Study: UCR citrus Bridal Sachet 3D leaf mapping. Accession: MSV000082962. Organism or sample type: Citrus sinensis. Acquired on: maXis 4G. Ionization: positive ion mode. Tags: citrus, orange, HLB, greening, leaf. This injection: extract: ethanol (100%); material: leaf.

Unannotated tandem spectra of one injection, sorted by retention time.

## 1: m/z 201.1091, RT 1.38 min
201.1087 100.0; 147.0668 12.1; 122.0418 10.0; 158.9938 7.8; 178.1405 7.8; 177.8011 4.8

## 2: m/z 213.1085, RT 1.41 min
213.1077 100.0; 196.1337 6.5; 204.9702 5.7; 195.0614 5.4

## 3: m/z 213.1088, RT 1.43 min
213.1078 100.0; 183.0880 6.8; 109.0650 4.3; 125.9784 4.0; 195.1013 3.5; 194.1135 2.8
162.0056 1.8; 193.0389 1.8

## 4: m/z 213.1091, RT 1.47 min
213.1100 100.0; 185.0899 7.4; 140.9701 7.1; 191.0168 6.9; 203.0727 6.7; 110.9763 5.8
143.9938 5.1; 195.0935 5.1; 135.1203 4.9; 195.1339 3.8

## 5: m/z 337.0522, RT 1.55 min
337.0521 100.0; 311.1000 8.2; 335.1696 7.7; 158.9969 6.2; 291.0076 6.2; 295.0745 6.2
307.0975 5.9; 145.0243 5.7; 225.0158 5.7; 266.0391 5.7; 213.1216 5.2; 245.0314 5.2
176.0703 4.1; 280.0663 3.9; 232.0768 3.6

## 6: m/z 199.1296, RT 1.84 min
199.1294 100.0; 105.0352 21.2; 195.0399 18.0; 171.0221 17.3; 127.0728 14.7; 119.0544 13.7
165.1258 10.8; 188.9686 10.8; 194.0466 10.8; 106.0356 10.5; 187.0240 10.5; 83.0511 9.8
181.0769 9.8; 132.0325 9.5; 133.9955 9.1; 194.9712 9.1; 183.1345 8.5; 187.0903 8.5

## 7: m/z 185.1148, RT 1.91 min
185.1164 100.0; 181.9514 14.5; 108.0353 11.9; 142.9623 10.4; 166.0941 9.3; 114.9563 7.1

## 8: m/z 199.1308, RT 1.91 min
199.1299 100.0; 127.0737 11.0; 183.1392 9.1; 174.9872 6.4; 152.1089 6.0; 170.9924 4.8
158.9579 4.5

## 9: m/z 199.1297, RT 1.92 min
199.1292 100.0; 147.1087 13.4; 159.9577 11.7; 176.9130 11.0; 127.0720 10.7; 93.0697 9.6
140.0117 8.9; 134.0540 7.9; 135.1186 7.9; 141.0870 7.2; 158.9576 6.9; 156.9581 6.5
99.0812 5.8; 183.1373 5.5; 131.9734 4.5

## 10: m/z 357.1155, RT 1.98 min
313.1187 100.0; 341.2093 71.7; 208.0669 62.3; 253.0108 60.4; 279.0143 49.0; 165.0728 43.4
348.0763 43.4; 323.1311 41.5; 100.9703 39.6; 147.0484 39.6; 162.0534 37.7; 261.1075 37.7
273.0646 35.8; 154.0256 34.0; 231.0487 34.0; 280.8929 34.0; 298.0714 34.0; 145.0224 30.2

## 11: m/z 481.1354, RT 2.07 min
151.0353 100.0; 297.0557 35.6; 343.0823 32.7; 445.1080 32.2; 463.1190 29.8; 179.0324 21.5
193.0387 21.0; 479.2532 21.0; 173.1319 18.1; 166.9353 16.1; 397.0849 16.1; 148.9904 15.6
158.0810 14.6; 128.0765 13.7; 361.0838 13.2; 362.1179 13.2; 259.0699 12.7; 356.0930 12.7

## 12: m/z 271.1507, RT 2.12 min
271.1532 100.0; 269.1311 13.3; 109.1018 7.5; 251.1737 7.5; 158.9985 6.1; 204.0793 5.6
193.0463 5.1; 215.0949 4.7; 105.0276 4.2; 229.0569 3.5

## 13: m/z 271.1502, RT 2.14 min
271.1505 100.0; 247.0840 9.6; 193.0764 6.4; 269.2599 6.4; 269.1398 6.0; 109.0994 4.4
228.0860 3.7; 255.0872 3.1

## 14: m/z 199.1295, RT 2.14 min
199.1299 100.0; 181.1200 23.0; 135.1159 19.3; 121.1020 17.6; 183.1351 15.5; 182.0642 13.4
91.0551 13.0; 161.0615 12.5; 165.1232 12.5; 170.0719 12.5; 138.0320 12.1; 153.0910 11.7
177.0060 11.3; 99.0805 10.5; 158.9513 10.5; 163.0984 10.5; 81.0687 10.0; 105.0789 10.0

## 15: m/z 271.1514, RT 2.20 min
271.1505 100.0; 229.0759 9.3; 247.0862 7.6; 265.1464 4.3; 173.0505 2.8; 173.0143 2.4
212.9844 2.4; 190.9587 1.9

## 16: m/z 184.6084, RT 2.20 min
173.1012 100.0; 174.1076 17.3; 145.0689 8.8; 136.0685 7.6; 161.0071 6.9; 181.0423 6.2
183.0779 5.7; 79.0522 4.7; 138.9951 4.5; 128.9987 4.3; 163.1037 3.3; 147.1081 2.8

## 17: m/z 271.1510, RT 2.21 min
271.1510 100.0; 247.0843 9.6; 83.0308 4.3; 212.0648 3.6; 225.0062 3.3; 131.0025 3.0
145.1243 2.7; 229.0735 2.6; 163.0392 2.0

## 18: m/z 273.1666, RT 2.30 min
273.1670 100.0; 271.1504 18.5

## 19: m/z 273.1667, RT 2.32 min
273.1661 100.0; 271.1506 12.4

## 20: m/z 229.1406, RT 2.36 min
229.1412 100.0; 105.0725 15.2; 220.0663 9.2; 163.9357 7.8; 181.9475 7.8; 213.1116 7.4
99.0417 7.1; 121.0983 6.7

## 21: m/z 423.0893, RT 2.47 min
423.0938 100.0; 379.1031 24.1; 337.0897 16.7; 421.2449 16.3; 176.0343 15.3; 177.0485 13.8
334.0805 13.3; 334.6909 11.3; 157.1212 10.8; 175.0351 10.3; 85.0276 9.9; 202.9844 9.9
215.0350 9.4; 299.1334 9.4; 359.1996 9.4; 193.0443 8.9; 271.0414 8.9; 288.0547 8.4

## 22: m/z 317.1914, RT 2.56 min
317.1939 100.0; 149.0593 21.0; 134.0992 11.7; 105.0336 11.4; 315.2004 11.4; 225.0461 11.0
88.0249 9.7; 144.0414 9.0; 213.0851 7.9; 300.2112 7.9; 97.1031 7.2; 279.0476 7.2
272.0539 6.9; 228.1711 4.5; 315.1706 4.5

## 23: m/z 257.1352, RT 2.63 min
257.1368 100.0; 255.1207 6.3; 163.0352 6.1; 185.0805 4.5

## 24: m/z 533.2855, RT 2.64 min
533.2884 100.0; 160.0769 18.6; 177.0500 15.9; 145.0229 13.6; 531.1057 13.6; 149.0987 11.2
182.1172 8.9; 304.0692 8.6; 207.0571 8.3; 227.0988 8.0; 337.0699 8.0; 253.1793 7.7
289.1067 7.7; 348.1584 7.7; 355.1211 7.7; 442.2850 7.4; 168.1086 6.8; 181.0475 6.8

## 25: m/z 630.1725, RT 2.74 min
303.0858 100.0; 476.1209 63.0; 630.1728 53.4; 395.0628 34.0; 153.0186 31.5; 377.0553 26.0
627.3627 19.2; 301.0725 18.1; 465.1399 17.2; 304.0883 15.1; 85.0284 14.8; 628.3591 14.6
177.0504 14.3; 450.1462 13.2; 477.1075 12.9; 171.0323 12.3; 375.0370 12.0; 449.1414 11.3

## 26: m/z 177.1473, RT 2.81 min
145.0265 100.0; 117.0888 64.3; 150.0617 34.3; 149.0641 27.1; 117.0347 20.7; 135.0414 18.6
115.9998 17.1; 177.1444 17.1; 167.0643 12.1; 165.8428 7.9

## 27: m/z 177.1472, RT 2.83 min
117.0900 100.0; 145.0280 97.2; 117.0294 48.2; 101.0953 19.1; 149.0574 17.0; 134.0304 12.1
118.0388 11.3; 158.0132 8.5; 169.0132 7.8

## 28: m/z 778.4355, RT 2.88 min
778.4343 100.0; 750.4341 4.4; 520.2590 3.3; 761.4106 2.8; 306.1912 2.8; 776.1695 2.6
149.0584 2.5; 254.1570 2.5; 303.0789 2.4; 244.0993 2.0; 236.1459 1.9; 594.3085 1.9
351.1794 1.8; 648.3123 1.8; 413.0966 1.8; 486.2692 1.7; 729.6879 1.7; 339.1812 1.6

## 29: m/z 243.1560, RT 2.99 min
243.1576 100.0; 152.1769 6.9; 145.0264 6.0; 158.0961 5.8; 241.1482 5.3; 113.9586 4.6
151.1090 2.7

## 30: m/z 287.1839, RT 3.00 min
287.1821 100.0; 285.1540 14.0; 175.1183 7.2; 135.0762 6.8; 177.0530 6.8; 123.1192 6.5
197.8353 5.6; 109.0655 5.4; 115.0772 5.4; 278.1264 5.4; 241.1650 4.7; 267.1099 4.2
121.1012 4.0; 269.2067 4.0; 285.0185 4.0
